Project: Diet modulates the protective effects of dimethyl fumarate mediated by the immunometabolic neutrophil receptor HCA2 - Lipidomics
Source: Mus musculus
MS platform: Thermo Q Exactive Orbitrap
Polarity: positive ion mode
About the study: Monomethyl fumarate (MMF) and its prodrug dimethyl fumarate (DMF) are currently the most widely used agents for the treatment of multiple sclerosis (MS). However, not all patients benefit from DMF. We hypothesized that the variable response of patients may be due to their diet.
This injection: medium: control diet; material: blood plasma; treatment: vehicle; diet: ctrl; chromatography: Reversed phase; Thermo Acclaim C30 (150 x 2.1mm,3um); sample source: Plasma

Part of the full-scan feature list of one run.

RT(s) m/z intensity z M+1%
1173 635.5386 1.0e6 - -
1173 1698.3776 1.0e6 1 156
1176 1674.3782 1.4e6 1 127
1176 711.5671 9.4e5 1 44
1176 982.7829 5.8e5 - -
1176 1789.4276 5.6e5 - -
1176 891.6684 4.2e5 - -
1179 856.7377 1.0e7 1 54
1179 1001.7509 8.7e6 1 72
1179 906.7527 8.1e6 1 61
1179 883.7567 5.5e6 - -
1179 797.6611 5.2e6 1 55
1179 861.6928 2.8e6 1 53
1179 521.4553 2.7e6 1 37
1179 887.7089 2.6e6 1 53
1179 911.7081 2.0e6 1 63
1179 706.6113 7.5e5 - -
1179 1739.4103 6.1e5 - -
1179 1073.8967 5.6e5 1 62
1179 1598.3457 4.0e5 - -
1181 932.7681 1.1e7 1 69
1181 941.6976 5.9e6 1 62
1181 1726.4060 4.1e6 1 129
1181 937.7237 2.8e6 1 74
1181 1650.3796 1.6e6 1 93
1181 519.4395 1.3e6 - -
1181 1046.8138 8.8e5 - -
1181 1624.3614 7.7e5 1 114
1181 559.4702 3.0e5 - -
1184 865.6646 1.7e6 1 56
1184 1721.4544 1.4e6 1 118
1184 1129.6857 1.1e6 1 99
1184 1197.6730 9.2e5 - -
1184 918.8046 5.9e5 - -
1184 1695.4361 5.1e5 - -
1187 1829.4598 1.1e7 - -
1187 1752.4258 9.6e6 1 125
1187 547.4710 9.6e6 1 35
1187 1802.4382 7.2e6 1 119
1187 1702.4094 6.2e6 1 101
